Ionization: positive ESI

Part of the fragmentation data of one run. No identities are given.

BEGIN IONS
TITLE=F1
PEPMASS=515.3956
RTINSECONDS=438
97.0641 27
119.0847 25
133.0914 35
148.0792 21
206.9476 25
211.0934 30
255.1703 22
317.1571 20
382.0771 20
454.8130 38
457.3162 21
465.2439 20
494.2765 40
497.1592 20
512.3288 23
512.4061 26
513.3268 31
515.3912 999
END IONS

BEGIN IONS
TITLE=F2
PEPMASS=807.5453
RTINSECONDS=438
163.1120 35
167.1472 49
184.0695 50
195.0206 28
278.0749 28
345.2606 36
377.8572 33
413.3224 35
636.9539 40
637.3702 46
637.4373 28
719.5073 29
750.4606 33
798.9615 29
803.5061 28
804.5230 28
805.4556 45
807.5446 999
END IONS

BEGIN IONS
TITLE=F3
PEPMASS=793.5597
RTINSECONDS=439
125.0965 43
132.0624 34
149.0112 44
244.1125 41
349.1964 37
370.0695 32
439.0096 43
523.1327 35
540.0201 40
600.3596 35
603.5284 37
606.4604 35
636.3963 38
655.3705 32
789.5075 47
789.6226 46
791.5195 54
793.5674 999
END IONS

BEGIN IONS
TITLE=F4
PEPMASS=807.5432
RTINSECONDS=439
109.0953 43
137.1271 40
184.0724 161
229.2034 36
262.8366 42
283.2700 53
323.1664 34
369.1791 33
473.1783 36
496.2984 36
613.4201 34
787.4694 42
804.5081 112
804.5842 74
805.0257 36
805.5153 70
806.0157 64
807.5451 999
END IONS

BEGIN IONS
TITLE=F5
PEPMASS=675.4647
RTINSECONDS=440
87.0498 14
89.0600 21
133.0844 9
145.0988 8
203.1817 9
215.0880 8
309.2781 13
323.2485 8
356.1881 8
394.2123 10
642.8986 11
643.3604 13
672.4160 18
672.9124 10
672.9509 12
673.3923 17
673.5424 12
675.4675 999
END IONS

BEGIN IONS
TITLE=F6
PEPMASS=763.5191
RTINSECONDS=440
141.0895 19
184.0691 19
198.0985 30
263.0901 19
279.2189 20
283.2626 31
313.2118 23
410.8244 19
435.2606 23
587.3461 20
688.9155 19
731.4415 19
752.6373 19
760.4784 38
760.9865 87
761.4351 20
761.4941 53
763.5217 999
END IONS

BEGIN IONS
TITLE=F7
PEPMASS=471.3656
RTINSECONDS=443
83.0841 25
133.0823 34
197.1098 27
202.1588 22
209.1132 34
221.0211 26
221.0764 39
233.0406 22
300.9933 31
318.1267 37
336.2844 30
405.2714 25
411.1972 21
419.2538 21
429.3367 24
469.3122 210
469.4238 36
471.3651 999
END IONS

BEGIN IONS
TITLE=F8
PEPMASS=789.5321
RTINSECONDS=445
233.1124 45
240.1854 63
307.2878 49
312.1759 45
377.1624 65
403.0190 51
579.3031 43
603.5359 184
604.5375 74
608.9134 47
650.4205 45
662.3702 43
668.8983 51
675.4951 78
786.5407 76
787.4391 53
787.5059 72
789.5289 999
END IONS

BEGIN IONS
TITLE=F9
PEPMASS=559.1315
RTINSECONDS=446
107.0869 63
133.1057 63
177.1089 109
187.1294 65
233.0596 51
261.1435 51
301.0611 49
306.1870 56
309.1071 56
309.2848 56
319.1241 63
346.2425 58
357.0749 90
375.1010 56
519.3441 61
545.0524 51
557.3615 201
559.1350 999
END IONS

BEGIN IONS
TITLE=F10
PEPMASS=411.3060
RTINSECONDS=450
135.1198 58
147.1189 42
189.0897 34
205.1868 40
209.0398 40
209.0657 64
215.1843 42
237.1140 34
245.9427 36
251.1816 66
301.2126 38
309.1227 34
313.2690 32
373.2372 48
394.3452 60
394.3759 40
409.2805 38
411.3067 999
END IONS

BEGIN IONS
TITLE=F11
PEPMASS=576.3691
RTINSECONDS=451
113.0774 79
145.0484 82
267.2655 124
308.2658 130
311.2962 184
329.2028 70
377.2029 70
448.9285 89
466.8419 73
488.3725 79
499.8306 86
547.3516 70
573.3508 133
573.4356 999
573.6472 70
574.4285 371
574.4988 76
576.3643 923
END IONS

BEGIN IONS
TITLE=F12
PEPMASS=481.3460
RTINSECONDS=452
111.1156 51
133.0772 60
147.1194 55
191.1425 49
201.0833 65
208.8561 46
277.1011 58
284.9058 65
298.9554 58
317.7939 44
421.3005 46
437.2487 37
442.8219 44
479.3095 44
479.4381 69
481.3477 999
END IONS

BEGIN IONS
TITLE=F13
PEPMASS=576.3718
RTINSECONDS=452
133.0845 48
220.9516 65
303.1793 53
312.3002 46
313.2826 53
383.1477 76
407.3391 48
415.2001 72
451.2112 46
452.2570 49
520.3027 49
526.2870 55
565.8755 51
573.0291 131
573.3804 76
573.4307 999
574.4386 617
576.3741 455
END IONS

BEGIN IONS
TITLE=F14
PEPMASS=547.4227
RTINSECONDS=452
89.0592 117
133.0853 80
183.0143 89
199.0693 80
224.1780 68
286.9526 89
303.2137 83
309.2834 999
310.2821 370
311.3024 126
322.9042 65
339.3045 59
347.0097 62
356.7843 80
518.3452 83
544.4131 62
545.3869 170
547.4227 68
END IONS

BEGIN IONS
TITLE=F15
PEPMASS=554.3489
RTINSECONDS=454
89.0550 60
115.0312 72
133.0829 87
177.1082 103
186.9903 66
203.1265 60
226.9509 69
271.2744 63
272.2333 60
285.2996 121
310.3169 72
335.0602 75
346.1478 63
513.2985 85
519.3051 69
534.0331 81
552.3640 63
554.3549 999
END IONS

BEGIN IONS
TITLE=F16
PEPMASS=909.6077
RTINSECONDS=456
189.1186 60
219.1199 60
238.9663 69
296.9541 60
377.1905 60
397.0619 66
457.2980 60
467.1578 74
548.7829 60
677.1987 69
711.9014 74
765.4484 80
801.2746 72
876.4984 63
879.9319 100
905.0978 63
907.5834 72
909.6069 999
END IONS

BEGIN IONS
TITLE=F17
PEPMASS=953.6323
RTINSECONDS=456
188.9273 52
221.1587 47
327.2057 52
335.2186 52
370.9458 52
469.3387 78
532.2986 54
534.4950 57
637.2485 70
689.4978 52
689.9413 47
820.2025 54
864.0049 109
873.1055 85
939.4517 70
949.6599 60
951.6468 127
953.6373 999
END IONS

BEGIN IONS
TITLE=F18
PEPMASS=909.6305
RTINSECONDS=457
107.0494 806
162.9947 677
194.9653 774
201.0381 999
257.1429 644
375.1596 903
406.9975 741
431.2301 644
582.8613 935
597.3542 677
619.3974 677
641.1829 612
748.1251 644
808.2152 935
842.0352 677
853.6290 709
868.3001 677
907.5182 903
END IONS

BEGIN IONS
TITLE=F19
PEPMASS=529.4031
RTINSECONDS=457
83.0873 131
125.0927 161
221.1163 75
245.1445 86
303.1917 67
341.2599 97
385.2581 97
393.0361 60
417.2751 79
437.2765 94
472.6544 101
508.2788 90
509.3782 183
521.8659 120
525.8446 67
526.3751 999
526.9670 127
527.3755 284
END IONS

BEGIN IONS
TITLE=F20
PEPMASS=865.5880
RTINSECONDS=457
324.2539 63
330.2024 51
425.2114 53
468.9643 70
599.2806 51
636.3270 72
670.4568 56
708.2034 81
723.9085 65
778.4571 56
807.5439 67
834.5093 53
862.5322 88
862.6402 107
863.5101 58
863.9979 53
864.0565 79
865.5865 999
END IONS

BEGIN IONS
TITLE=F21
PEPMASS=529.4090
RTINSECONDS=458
173.0695 51
176.9838 49
200.9745 40
218.1107 72
290.8847 49
340.2669 45
344.9301 36
411.9416 36
441.2702 55
488.0092 38
489.0125 49
525.3721 47
525.8497 62
526.3210 40
526.3824 155
527.3831 136
529.4099 999
END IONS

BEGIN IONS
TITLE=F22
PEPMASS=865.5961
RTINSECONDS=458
173.1385 58
222.1182 46
260.8070 46
295.0715 58
366.9698 60
434.0125 50
467.3378 48
607.5211 66
619.4813 54
649.2397 48
715.9634 56
747.4883 52
803.9254 54
806.4727 52
862.4886 52
862.5790 60
863.5701 52
865.5901 999
END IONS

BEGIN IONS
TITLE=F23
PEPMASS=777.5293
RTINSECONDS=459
101.0594 89
103.0786 102
213.1177 73
215.1290 76
227.1435 129
277.1896 89
373.1367 115
377.1834 109
378.1494 102
423.3503 115
482.2697 99
553.4003 79
649.4259 89
709.4119 125
774.9725 185
775.5042 257
776.0173 99
777.5286 999
END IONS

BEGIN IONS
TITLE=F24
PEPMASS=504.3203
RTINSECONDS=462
85.1040 83
89.0599 153
151.0711 101
174.0639 54
177.1138 78
247.0515 60
281.2211 52
340.8547 67
384.9657 75
422.0015 62
465.3304 75
466.9633 70
481.7844 122
499.2319 67
499.3224 54
501.3126 88
501.8403 60
504.3226 999
END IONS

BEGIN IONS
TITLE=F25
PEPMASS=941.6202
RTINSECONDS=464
127.0749 57
135.9616 52
137.0655 54
273.0621 47
284.2721 57
309.2786 57
596.7689 52
723.4875 49
729.3624 66
753.4722 62
775.8911 52
810.0075 59
924.8450 74
937.4243 57
937.6699 49
938.6601 113
939.6832 49
941.6157 999
END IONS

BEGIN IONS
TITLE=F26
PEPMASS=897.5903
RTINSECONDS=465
144.9942 54
145.0056 54
194.9374 54
215.1252 69
239.2432 64
311.2948 85
316.0796 73
347.1869 47
354.0085 50
423.2505 59
505.6605 50
559.3974 66
740.4479 85
777.4378 47
882.5403 64
893.5125 52
895.6453 175
897.5899 999
END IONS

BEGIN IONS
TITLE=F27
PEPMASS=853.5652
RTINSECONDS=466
133.0696 57
287.1605 42
333.0172 50
362.0354 39
369.2532 42
395.2948 50
411.2561 47
451.3364 42
452.3452 39
559.3187 37
604.5449 42
622.1306 39
647.3505 42
706.8968 42
728.9849 42
754.6627 49
851.6084 142
853.5588 999
END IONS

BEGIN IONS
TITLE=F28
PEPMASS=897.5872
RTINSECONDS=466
219.1607 83
311.2838 72
346.9667 63
437.2256 89
460.9490 81
534.3156 66
553.2569 78
615.2819 63
713.3906 63
715.4269 63
785.5336 72
808.9054 69
889.1005 86
893.5920 101
894.5875 81
895.5488 98
895.6295 360
897.5896 999
END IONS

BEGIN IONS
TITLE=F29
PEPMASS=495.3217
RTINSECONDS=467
83.0813 58
135.1139 68
177.1129 61
255.1171 56
290.1245 56
311.3048 61
323.1544 83
339.2957 63
357.2085 73
397.2300 56
409.2607 71
410.9655 53
447.3061 58
454.3425 56
492.1553 61
493.3493 83
493.3960 76
495.3194 999
END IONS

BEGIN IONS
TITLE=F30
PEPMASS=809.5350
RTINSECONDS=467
90.0537 52
117.0923 40
184.0736 85
187.0889 42
296.9954 46
390.3002 58
453.3329 58
475.2402 61
622.4888 56
730.2917 48
736.4567 65
790.4561 67
791.5069 44
805.5294 90
806.5145 60
806.5649 190
807.5740 163
809.5405 999
END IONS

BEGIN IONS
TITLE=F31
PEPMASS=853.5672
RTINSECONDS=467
83.0835 62
166.9226 80
169.0830 60
226.1319 60
266.1385 60
311.3057 57
313.9608 60
319.0948 62
324.9724 54
343.1796 75
404.3309 106
849.5042 62
849.5625 78
849.6393 158
850.5542 78
851.4380 57
851.6002 272
853.5638 999
END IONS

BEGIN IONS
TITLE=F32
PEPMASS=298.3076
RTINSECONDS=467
205.1660 65
256.2642 384
257.2627 130
275.2500 72
296.2963 133
298.3109 999
END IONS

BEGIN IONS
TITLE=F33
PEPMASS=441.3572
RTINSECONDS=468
115.0787 61
177.1133 74
221.1125 81
223.1428 38
258.8349 81
263.1942 52
271.2031 40
283.2818 52
309.2860 36
313.9948 47
331.3046 38
356.9726 40
359.2433 47
439.1398 65
439.2391 38
439.3435 70
439.3895 43
441.3569 999
END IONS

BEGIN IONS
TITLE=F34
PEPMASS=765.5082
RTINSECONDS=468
226.8807 69
232.0921 109
241.0454 66
283.0194 69
324.2446 89
411.0994 60
519.2583 69
561.8671 86
604.2866 69
627.4443 60
676.4043 89
693.4653 63
713.5588 76
735.5157 66
739.4961 93
762.4617 132
763.5596 417
765.5091 999
END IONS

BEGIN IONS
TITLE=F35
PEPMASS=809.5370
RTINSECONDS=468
155.0630 87
184.0724 84
218.9196 82
226.9877 70
277.2225 124
294.1570 110
341.2010 65
360.9974 65
440.1683 68
536.9106 68
542.7744 70
603.5645 84
705.9338 73
805.5505 76
806.4940 101
806.9954 73
807.5696 200
809.5360 999
END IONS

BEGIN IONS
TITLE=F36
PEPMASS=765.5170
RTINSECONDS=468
80.9486 35
153.0712 32
184.0533 27
204.9879 38
293.2062 40
309.2766 50
339.2594 42
347.2094 49
352.9097 31
402.2967 31
511.2087 28
612.3315 32
744.9412 35
761.9673 28
762.4968 100
762.9832 32
763.5537 218
765.5141 999
END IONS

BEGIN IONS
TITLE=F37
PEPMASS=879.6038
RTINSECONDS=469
173.0766 22
184.0665 24
191.1030 26
195.0185 35
207.1127 28
311.2939 28
327.0027 29
428.9800 22
475.3341 33
586.2117 29
649.4289 28
794.4503 35
796.5411 30
875.5665 50
876.1500 29
877.0416 26
877.5789 81
879.6053 999
END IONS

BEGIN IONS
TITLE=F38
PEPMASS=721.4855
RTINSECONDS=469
80.9391 91
198.9718 82
252.2666 122
273.1682 67
307.2702 85
373.1854 79
535.3335 79
537.4755 64
548.4125 85
571.3740 73
604.1959 70
664.4727 76
689.9575 158
701.3536 97
718.4604 125
719.5059 286
719.5359 235
721.4909 999
END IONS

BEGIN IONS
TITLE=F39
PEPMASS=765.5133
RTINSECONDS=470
108.0775 63
149.0973 57
183.0984 83
311.2947 60
528.1591 63
543.2910 63
577.5607 63
658.4089 68
704.4633 63
715.4456 60
736.5043 71
738.4958 60
746.8840 83
760.0575 74
762.4684 143
762.5104 177
763.5363 137
765.5175 999
END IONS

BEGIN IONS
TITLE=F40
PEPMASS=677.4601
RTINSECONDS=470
103.0754 107
133.0661 71
138.9846 99
175.1323 73
184.8934 65
263.2051 93
283.2631 96
321.1580 65
363.0345 104
457.2616 85
483.3555 99
551.4041 127
665.6324 73
674.4458 116
674.9434 71
675.4563 107
675.5038 296
677.4591 999
END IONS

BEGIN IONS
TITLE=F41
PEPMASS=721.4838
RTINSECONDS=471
155.1030 124
166.1248 72
199.0979 75
202.0948 106
228.9627 78
309.2844 127
311.2914 69
371.3712 121
422.2875 100
437.3162 72
526.0840 78
619.8905 75
694.4179 75
717.4756 235
717.9283 75
718.4758 263
719.5258 290
721.4863 999
END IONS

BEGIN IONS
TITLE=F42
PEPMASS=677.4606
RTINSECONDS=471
143.0336 113
184.0705 100
195.1121 85
205.0682 81
280.1481 72
325.1744 69
437.2362 94
444.3352 69
617.4473 110
632.7647 100
643.4808 91
652.8984 81
673.4521 75
674.4574 247
675.4589 213
675.5046 370
675.9400 81
677.4562 999
END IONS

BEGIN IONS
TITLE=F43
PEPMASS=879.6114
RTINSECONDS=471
154.1759 44
164.9202 37
234.2380 67
406.2426 57
434.2175 37
480.3203 47
595.3258 54
625.3300 41
701.3787 44
737.0535 39
796.5140 52
797.0050 47
857.5048 54
871.1064 49
875.6117 41
877.4786 42
877.5532 67
879.6057 999
END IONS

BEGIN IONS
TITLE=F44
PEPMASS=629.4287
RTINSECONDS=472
151.0713 79
193.0400 107
197.1161 70
204.1048 104
319.1380 70
387.2647 82
439.2827 110
441.3687 70
465.3434 85
499.2593 79
531.8281 79
537.7206 113
591.0748 73
626.3826 104
626.7465 85
627.3755 235
627.4429 113
629.4238 999
END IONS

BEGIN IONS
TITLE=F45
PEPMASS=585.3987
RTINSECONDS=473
186.1406 79
190.0553 53
195.1587 90
221.0473 59
246.0333 56
274.9606 65
277.1762 53
298.0959 87
314.3017 65
319.1411 118
336.1424 65
341.3137 56
358.3188 70
547.2618 51
558.0343 67
583.0359 87
583.5034 62
585.3975 999
END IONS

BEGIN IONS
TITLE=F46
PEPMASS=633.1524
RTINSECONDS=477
248.0179 53
254.1385 62
311.2967 574
340.9985 49
355.0641 57
356.0741 47
374.1191 55
375.0880 57
399.3352 64
437.3605 77
570.9980 72
576.4777 49
630.3712 55
630.4243 62
630.9019 49
631.3564 49
631.3996 53
633.1470 999
END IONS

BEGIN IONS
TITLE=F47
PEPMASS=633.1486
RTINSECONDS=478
89.0617 53
133.0852 114
225.0478 50
235.0264 53
247.9962 53
301.0597 55
311.2997 224
335.0717 50
349.0540 61
356.0631 50
357.0662 83
373.1013 83
442.3657 64
520.7347 50
630.4236 99
631.4265 90
631.4818 97
633.1559 999
END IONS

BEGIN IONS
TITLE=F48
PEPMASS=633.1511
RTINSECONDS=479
221.1318 63
225.0481 56
266.9926 61
268.9984 54
287.0002 59
287.0276 65
298.0797 61
311.2957 92
371.1002 72
470.3483 59
475.0717 61
520.2904 52
532.7133 59
549.2428 59
629.4161 54
631.3873 63
631.4996 79
633.1482 999
END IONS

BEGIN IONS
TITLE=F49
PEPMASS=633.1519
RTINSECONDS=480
90.0579 80
125.0891 97
169.1034 80
171.1084 80
223.0633 127
224.0604 83
309.2860 80
311.2863 107
342.0555 87
371.1037 143
373.0915 100
374.0954 127
377.1540 80
487.6821 103
520.7247 97
604.9122 97
631.4116 137
633.1482 999
END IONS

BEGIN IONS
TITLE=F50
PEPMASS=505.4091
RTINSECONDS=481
80.9441 79
115.0737 64
133.0899 153
151.1100 58
195.1210 58
219.1096 104
221.1483 52
279.9337 52
311.2325 49
311.2957 999
312.2977 406
327.2224 89
368.9884 58
425.3486 89
466.2644 73
473.2857 52
503.3130 134
END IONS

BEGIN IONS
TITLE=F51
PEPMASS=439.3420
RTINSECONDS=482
86.1042 18
135.1152 17
158.0995 25
207.0674 12
209.0863 17
233.1523 16
234.1905 15
268.9936 12
314.1075 19
317.8147 14
339.2767 21
340.2701 13
416.8582 12
437.2300 15
437.2981 16
437.3576 13
437.7992 13
439.3410 999
END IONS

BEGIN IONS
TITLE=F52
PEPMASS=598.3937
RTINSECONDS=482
133.0825 76
138.9152 56
173.0777 93
175.9765 66
182.9941 79
213.0463 69
313.2650 66
339.3173 112
345.2845 60
373.2312 60
409.3456 53
417.2048 93
461.3354 53
539.8710 73
587.3914 60
595.6010 56
596.4155 69
598.4000 999
END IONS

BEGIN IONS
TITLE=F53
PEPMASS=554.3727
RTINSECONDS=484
119.9635 76
133.0799 114
162.9937 60
198.8598 54
199.0979 60
245.0162 63
321.0142 54
347.0316 67
389.0764 60
403.1966 60
455.7703 73
485.2426 63
490.8735 70
551.3792 133
552.2920 60
552.3713 63
552.8586 57
554.3723 999
END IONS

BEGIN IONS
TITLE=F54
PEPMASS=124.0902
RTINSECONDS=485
108.0623 39
116.9682 56
124.0873 999
END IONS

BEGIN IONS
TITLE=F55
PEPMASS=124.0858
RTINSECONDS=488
123.0897 115
124.0390 16
124.0872 999
END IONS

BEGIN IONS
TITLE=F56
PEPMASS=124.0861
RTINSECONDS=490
82.0670 46
83.0615 34
124.0854 999
END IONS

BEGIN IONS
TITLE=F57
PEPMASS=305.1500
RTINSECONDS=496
80.9477 687
131.0920 999
149.1466 655
188.0652 999
192.0082 655
201.0226 874
204.0927 967
244.1960 655
303.1392 530
303.1705 562
END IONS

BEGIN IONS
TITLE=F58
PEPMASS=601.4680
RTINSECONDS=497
207.1383 78
342.7636 54
497.1179 64
543.1959 74
553.8072 67
598.3952 74
599.3702 64
599.4219 101
601.4675 999
END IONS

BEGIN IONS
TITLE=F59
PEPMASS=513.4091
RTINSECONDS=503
81.0730 106
121.0643 57
217.1180 57
243.0770 60
284.8122 54
291.1525 60
323.1945 66
343.8023 54
385.8134 68
491.4097 54
510.3141 51
513.4128 999
END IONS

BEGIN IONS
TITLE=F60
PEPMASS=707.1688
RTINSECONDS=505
211.0037 23
250.9824 22
295.1052 25
297.0892 37
299.0660 37
300.0637 32
339.3272 20
357.0730 30
360.0192 20
372.9091 30
373.1059 36
415.8667 20
447.1253 26
605.5471 20
639.8531 24
684.9943 21
705.5330 29
707.1688 999
END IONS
